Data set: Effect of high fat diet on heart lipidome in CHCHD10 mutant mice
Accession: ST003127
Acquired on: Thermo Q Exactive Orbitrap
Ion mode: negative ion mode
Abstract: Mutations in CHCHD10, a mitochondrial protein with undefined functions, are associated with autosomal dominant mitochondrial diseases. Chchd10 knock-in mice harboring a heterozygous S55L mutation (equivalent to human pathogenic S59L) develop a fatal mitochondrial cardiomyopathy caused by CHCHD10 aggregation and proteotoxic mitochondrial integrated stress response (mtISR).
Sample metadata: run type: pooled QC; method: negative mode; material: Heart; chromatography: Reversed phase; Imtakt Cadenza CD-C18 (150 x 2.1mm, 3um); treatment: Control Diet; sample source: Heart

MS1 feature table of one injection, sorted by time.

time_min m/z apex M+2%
15.36 819.5327 1.8e5 -
15.36 206.5198 8.2e4 -
15.37 820.5117 3.5e5 -
15.37 766.5378 3.1e5 -
15.37 956.5177 3.0e5 -
15.37 206.6422 1.4e5 -
15.37 940.5383 1.3e5 -
15.37 980.5185 1.2e5 -
15.37 1166.9906 1.1e5 -
15.37 952.5084 9.6e4 -
15.38 962.5346 4.8e5 -
15.38 964.5388 2.3e5 -
15.38 785.5168 2.0e5 -
15.38 886.5172 1.7e5 -
15.38 206.8926 1.1e5 -
15.38 775.5102 8.4e4 -
15.39 858.5646 5.7e5 -
15.40 817.5352 5.3e5 -
15.41 791.5427 2.7e5 -
15.41 910.5186 2.6e5 -
15.41 879.5332 1.6e5 -
15.41 941.5403 1.3e5 -
15.41 959.5255 8.5e4 -
15.42 912.5354 1.9e5 -
15.42 898.5562 1.6e5 -
15.42 279.0712 8.8e4 -
15.43 927.5240 2.4e5 -
15.43 767.5421 1.7e5 -
15.43 957.5211 1.5e5 -
15.44 828.4806 2.1e5 -
15.44 774.5047 1.7e5 -
15.44 944.5632 1.6e5 -
15.45 1527.0623 5.6e5 39
15.45 790.5389 4.2e5 -
15.45 1597.0526 1.3e5 -
15.45 803.5534 8.5e4 -
15.45 816.4953 8.0e4 -
15.46 880.5325 1.1e5 -
15.48 875.4600 3.1e5 -
15.48 829.4729 2.4e5 -
